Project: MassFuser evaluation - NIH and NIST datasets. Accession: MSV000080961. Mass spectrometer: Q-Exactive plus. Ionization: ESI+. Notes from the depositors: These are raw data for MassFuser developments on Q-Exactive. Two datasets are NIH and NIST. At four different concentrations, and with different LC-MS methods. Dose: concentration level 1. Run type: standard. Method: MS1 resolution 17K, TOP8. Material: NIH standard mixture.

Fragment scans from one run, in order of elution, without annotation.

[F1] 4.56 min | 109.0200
96.0094 10
95.0088 20
90.9477 2
87.0042 100
86.0034 52
79.0216 4
77.9990 9
76.9984 11
72.9375 3
56.9653 7

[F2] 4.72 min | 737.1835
424.1080 6
423.1053 46
338.0710 10
337.0681 100

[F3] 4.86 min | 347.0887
347.0869 53
332.0526 4
319.0936 5
317.0288 9
314.0419 3
150.0631 19
149.0598 100
144.0182 3
131.0492 6
124.0474 4
123.0440 24

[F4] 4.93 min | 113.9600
113.9637 14
108.9585 7
100.0057 2
99.0056 3
97.0648 2
96.0808 28
91.0570 3
91.0011 14
90.9477 37
90.0008 11
80.0345 22
79.0543 3
72.9374 97
72.0811 3
71.9295 3
71.0294 100
70.0654 3
69.0702 3
62.0242 3
55.9349 12

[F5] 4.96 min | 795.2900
410.1430 11
409.1391 100
323.0652 16
322.0587 2

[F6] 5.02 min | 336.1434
306.9170 13
304.1508 70
291.0872 100
281.1252 12
276.1564 21
273.0767 16
241.0496 25
213.0550 12
183.1163 10
120.0805 14
91.0465 10

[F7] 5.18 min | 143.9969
122.0192 68
121.9662 22
120.9809 8
120.0237 9
116.9720 4
103.9556 2
102.9703 20
97.0077 6
88.0232 22
85.0398 5
84.9598 100
79.0181 45
70.0128 7
62.9294 4
56.9652 6

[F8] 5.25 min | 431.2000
431.2034 90
385.1934 4
304.1585 3
303.1574 33
200.9853 3
174.8237 3
165.0547 100
151.0366 34
146.9384 3
73.9590 3
68.9151 3

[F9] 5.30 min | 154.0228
149.0178 100
148.9769 2
140.0124 52
131.9742 9
131.0065 5
126.0150 16
117.0098 7
113.9637 21
90.9477 5
72.9373 9

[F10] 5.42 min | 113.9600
113.9638 10
108.9584 5
100.0243 2
99.0060 6
97.0283 3
96.0807 18
91.0009 14
90.9477 35
90.0007 6
80.0346 18
79.0544 3
72.9374 77
72.0810 3
71.9296 3
71.0294 100
70.0653 3
69.0702 2
62.0241 2
55.9349 13

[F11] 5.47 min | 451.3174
281.1780 4
274.1799 21
263.1642 7
256.1700 6
231.0288 18
228.0874 9
225.0658 77
196.0606 100
169.0858 7
123.0806 4
101.9044 3
96.0253 3
81.0703 3
53.9769 3

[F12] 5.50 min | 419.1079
419.1104 100
388.0756 7
387.0712 76
341.1613 7
325.1383 7
324.1339 20
313.0323 42
297.1417 4
296.1395 15
255.0627 29
211.0375 19
187.0759 4
187.0367 18
167.1713 4
165.0549 49
161.8753 4
86.0965 4

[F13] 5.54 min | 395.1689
395.1692 100
365.1602 1
364.1451 2
363.1431 14
321.0951 2

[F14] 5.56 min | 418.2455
342.1646 6
341.1611 70
325.1373 11
324.1342 100
297.1417 11
296.1388 80
282.1241 4
165.0546 4

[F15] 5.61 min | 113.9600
113.9637 10
108.9584 6
100.0058 7
99.0059 5
97.0842 2
96.0809 21
91.0010 10
90.9478 31
90.0010 6
80.0347 19
79.0546 3
72.9374 65
72.0811 2
71.9296 2
71.0294 100
70.0655 3
69.0702 3
62.0243 2
55.9350 13

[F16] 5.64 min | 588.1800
588.1784 6
500.1595 14
434.1742 12
426.1261 2
392.1600 3
347.1595 16
346.1575 100
328.1474 6
232.0546 3
163.0388 10
125.0000 10

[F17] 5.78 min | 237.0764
237.0761 100
219.9330 2
219.1745 5
213.9226 36
209.0807 2
208.0740 4
207.0920 3
206.0898 12
203.9382 7
201.9230 9
191.0661 3
183.9125 13
182.0893 5
182.0232 10
181.0863 68
169.9328 5
153.0546 14
151.1120 2
93.0700 3
69.0339 2
62.0188 2
55.9350 10

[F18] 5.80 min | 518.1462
338.0745 13
337.0706 100
320.0672 3
319.0603 9
309.0756 15
294.0524 13
253.0864 4
182.0813 26
165.0547 19
136.0758 18
123.0441 4

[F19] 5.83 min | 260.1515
258.0023 2
237.9082 21
229.0868 3
219.8987 2
216.0987 12
215.0945 100
214.0868 8
198.0910 2
191.0704 9
190.0626 84
189.0549 13
187.0989 26
186.0915 69
181.9183 3
179.9029 2
161.0602 19
158.0968 4
91.0542 2
84.9596 7

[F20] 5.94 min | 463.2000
389.0501 3
371.0475 3
345.0981 11
327.0882 4
300.1414 11
299.1387 99
286.0991 5
285.0776 4
272.1467 5
271.1442 100
253.1333 11
241.1327 3
227.1556 5
217.0615 3
215.0819 10
211.1221 3
185.0724 3
169.0759 6
147.0558 14
120.0654 6
102.0551 4
86.0967 3

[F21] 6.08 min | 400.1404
361.0935 3
338.0738 12
337.0704 100
319.0613 5
309.0760 11
300.0922 6
299.0887 19
294.0523 7
242.0513 3
241.0473 11
220.0686 8
219.0656 20
189.0558 3
123.0418 14
81.0317 4

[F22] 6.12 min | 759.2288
616.9200 7
383.0742 39
300.0913 11
299.0887 100
294.9716 7
241.0480 30
214.0849 6
151.9621 7
123.0416 14
101.0143 7

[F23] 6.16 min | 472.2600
392.0569 4
347.1814 17
346.1781 100
329.1716 6
328.1668 72
315.1613 4
315.0359 5
299.1648 5
297.1477 7
281.1535 7
249.0737 19
226.1356 4
220.0707 18
219.0635 41
203.1070 5
201.0546 25
200.0463 17
187.1120 4
177.0526 16
172.0513 4
133.1012 4
105.0336 5

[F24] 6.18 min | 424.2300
380.1787 14
379.1754 100
219.0655 5
206.0575 5
205.0497 4

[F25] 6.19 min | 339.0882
339.0856 27
322.0795 16
321.0751 100
320.0926 3
315.8842 3
311.0453 16
298.0789 8
297.0754 71
296.0180 3
293.0802 21
293.0326 43
279.0651 11
278.0096 27
275.0237 4
259.9996 11
255.0658 9
177.0551 9
109.1020 2
94.0292 2
80.0336 2

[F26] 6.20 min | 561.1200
462.6794 5
418.7007 5
382.0738 5
366.0154 5
359.0468 5
341.0336 42
324.0572 6
323.0529 100
323.0193 8
261.0507 11
241.0834 5
239.0707 21
84.9599 19
76.9850 4
66.8998 4

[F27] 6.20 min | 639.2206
402.1606 13
401.1574 100
300.0915 3
299.0885 28
262.0555 5
261.0520 63
241.0470 3

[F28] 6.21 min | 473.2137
473.2146 100
451.7377 1
392.0573 6
377.0347 3
364.0232 2
362.0444 2
361.0365 9
359.0220 3
346.0528 2
344.0334 2
277.1046 6
250.0804 2
249.0733 13
220.0701 16
219.0633 41
202.0570 2
201.0548 30
200.0466 17
177.0523 12
173.0597 7
172.0520 11
150.0650 1

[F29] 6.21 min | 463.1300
463.1284 19
435.1326 20
417.1225 28
379.0703 11
377.0921 22
361.0586 10
351.0786 16
333.0650 28
321.0287 20
315.0528 13
307.0114 13
279.0176 62
265.0020 15
219.0654 38
195.0537 31
177.0435 100
161.0123 37
159.0328 17
143.0018 29
124.9912 14
84.9598 43
56.9653 47

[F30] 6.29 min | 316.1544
253.0856 33
199.0387 3
197.0445 100
179.0340 95
165.0551 4
149.0237 10
139.0755 32
121.0286 3

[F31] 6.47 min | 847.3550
733.9227 3
470.1844 10
469.1831 100
425.1923 10
388.4183 2
299.2652 2
143.8615 2
90.9770 2

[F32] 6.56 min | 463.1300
435.1328 4
435.0621 8
417.1236 16
405.0880 4
377.0926 21
359.0804 4
333.0632 4
321.0288 15
279.0190 8
220.0696 12
219.0654 100
195.0553 15
189.0542 5
177.0434 42
161.0125 7
140.9881 3
135.1180 3
84.9598 25
59.0610 3
59.0499 5
56.9656 15

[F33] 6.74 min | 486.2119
459.0968 23
458.0995 18
399.1158 16
288.1616 13
198.8354 14
192.1091 13
191.1070 100
173.0952 14
150.9388 15
84.9523 14

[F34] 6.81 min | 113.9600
113.9637 6
108.9581 3
100.0244 2
100.0062 5
99.0060 5
96.0808 17
91.0009 16
90.9478 18
90.0007 11
80.0344 17
79.0544 3
72.9373 50
71.0293 100
69.0702 2
62.0242 2
55.9348 11

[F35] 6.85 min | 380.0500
348.0259 16
335.0316 4
322.0431 4
321.0382 21
320.0304 6
306.0154 14
298.1268 4
237.1851 3
138.0633 5
137.0596 100
127.1113 3
120.0643 3
71.0496 3
56.9940 3

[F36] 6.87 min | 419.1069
419.1104 100
402.0042 3
401.0001 46
359.0297 14
340.9792 3
267.0492 10
255.0632 26
249.0396 13
238.0594 4
237.0519 3
227.0682 3
226.0429 5
225.0396 47
215.0701 3
211.0370 15
207.0291 8
203.1066 3
187.0376 17
181.0499 3
165.0545 26
153.0548 10
90.9765 3

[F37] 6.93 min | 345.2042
345.2040 100
332.9438 1
227.2195 1
226.2166 33
168.0420 1
161.0590 1
153.0547 5
105.0334 1
95.0855 1
93.0698 1
89.0596 1

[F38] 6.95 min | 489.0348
449.0145 6
448.0087 100
430.0006 5
420.0138 7
393.1953 4
390.0032 6
387.9881 6
371.9935 22
362.0055 6
357.9777 5
349.0015 4
346.0135 45
345.9765 5
345.0061 6
343.9985 7
330.0187 7
328.0018 29
316.0023 5
300.9782 6
297.9754 8
280.0033 5
151.0397 4

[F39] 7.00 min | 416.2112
411.2065 12
394.1983 13
393.1951 100
376.1856 10
375.1844 66
357.1708 4

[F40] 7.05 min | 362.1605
335.3819 4
328.0573 10
303.0492 4
299.0897 16
299.0540 41
287.0909 22
272.0666 20
233.0444 20
231.0291 100
224.0198 5
173.1310 4
167.0686 5
158.9644 6
137.0596 19
121.0423 3
95.0856 4
90.9764 17
88.1219 3
61.9654 4

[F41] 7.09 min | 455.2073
455.2079 100
437.1588 24
391.2900 4
154.0575 4
58.0612 3

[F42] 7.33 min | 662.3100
617.3030 11
616.3024 100
607.2720 2
531.1970 2
478.2185 2
354.1343 4
337.1426 4
326.1373 20
309.1480 2
308.1295 4
210.1484 2
159.2058 2

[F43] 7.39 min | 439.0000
438.9962 100
392.9896 14
385.0102 8
370.9743 2
367.1982 1
366.9750 1
343.9851 6
339.9933 2
335.0299 2
289.0846 1
287.0878 2
277.3269 1
220.0347 1
218.0703 1
211.1096 1
120.0828 1
119.9128 1

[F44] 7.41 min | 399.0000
367.9811 4
366.9775 44
356.0184 2
355.0139 20
351.9540 3
340.9938 10
339.9904 100
338.9823 5
324.9666 7
320.0445 6
310.9868 2
295.9635 3
166.0582 7
165.0549 9

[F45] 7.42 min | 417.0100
367.9811 5
366.9774 53
356.0173 3
355.0139 31
342.0018 3
340.9970 34
339.9904 100
338.9825 4
325.9749 3
324.9664 4
320.0446 7

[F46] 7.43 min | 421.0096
377.0876 10
371.9754 5
370.9723 56
369.9784 26
368.9767 3
360.0126 2
359.0089 31
358.0143 16
345.9986 2
345.0597 20
344.9927 34
343.9849 100
342.9913 50
341.9866 8
327.0500 24
322.0423 7
301.0703 27
273.0756 25
255.0627 3
250.1774 5
166.0582 5
165.0548 3

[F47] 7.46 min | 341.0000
340.9979 100
325.9726 12
296.1396 5
255.1017 4
232.1411 7
231.1379 33
206.9305 3
175.0751 4
154.0824 4
125.0956 4
121.1004 3
53.9642 2

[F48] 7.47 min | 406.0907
406.0926 100
371.1859 8
353.1748 3
269.1522 3
263.1616 2
259.0961 3
225.0123 5
224.0081 33
202.0872 3
162.8542 2
104.0170 2
54.8928 2

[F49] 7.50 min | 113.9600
113.9636 5
108.9586 2
100.0245 5
99.0060 6
96.0809 16
91.0011 18
90.9478 23
90.0006 11
80.0346 16
79.0543 5
72.9374 50
71.9296 3
71.0294 100
69.0703 3
62.0242 5
55.9348 12

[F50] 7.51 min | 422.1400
377.0871 27
346.0635 8
345.1705 2
345.0609 64
333.0959 9
328.0544 9
327.0497 93
303.0502 2
302.0732 10
301.0702 100
274.0801 5
273.0754 66
269.0439 3
245.0804 7
241.0834 11
205.0471 28
201.0910 4
167.0704 2
153.0547 8
123.0437 4

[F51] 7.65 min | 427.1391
427.1377 33
400.1472 6
399.1439 60
371.0750 12
344.0844 13
343.0815 100
343.0406 5
340.1649 5
329.7554 4
311.0546 14
283.0615 8
231.0069 5
230.1177 7
207.0653 4
201.0556 4
183.0286 28
180.1021 4
170.9845 7
165.0183 34
164.0471 6
163.0760 4
101.0587 4

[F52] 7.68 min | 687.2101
365.1006 25
309.0753 10
197.9923 6
191.0337 10
187.1125 34
183.8794 7
173.0969 8
153.0186 56
147.0814 15
133.0650 28
107.0493 100
80.1111 6

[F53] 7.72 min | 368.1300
353.0857 33
352.0817 100
351.0779 7
338.0612 19
337.0576 57
203.0343 5
149.0240 4
75.8903 4
68.9769 4
59.0497 8

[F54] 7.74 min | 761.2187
420.1135 16
419.1107 100
366.1049 5
365.1003 28
350.0752 4
255.0632 14
211.0371 8
187.0368 7
165.0549 12

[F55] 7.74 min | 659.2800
366.1036 13
365.1001 100
350.0760 12
335.0523 3

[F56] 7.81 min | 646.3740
344.1214 12
343.1180 100
328.0938 12
327.0854 3
305.2662 4
304.2625 28
299.0913 4
286.2524 10

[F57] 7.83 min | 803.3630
420.1138 13
419.1105 100
255.0628 14
211.0368 6
187.0369 7
165.0548 9

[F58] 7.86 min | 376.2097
376.2100 100
352.8522 1
327.0496 20
301.0706 3
278.1512 1
273.0765 2
223.0611 2
175.0394 1
82.0671 1
81.0701 1

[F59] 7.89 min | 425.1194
425.1216 31
398.1320 16
397.1286 100
381.1335 3
369.1332 2
367.0816 5
365.1022 9
351.1232 3
338.1099 2
337.1069 17
322.0838 3
307.0600 2
235.0600 7
221.0446 2
219.0654 20
205.0486 2
203.0339 3
189.0547 8
177.0185 2
153.0547 3
149.0599 11
81.0701 9

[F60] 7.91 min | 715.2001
370.0974 4
369.1336 12
369.0945 38
210.0245 6
209.0210 100
173.0205 8
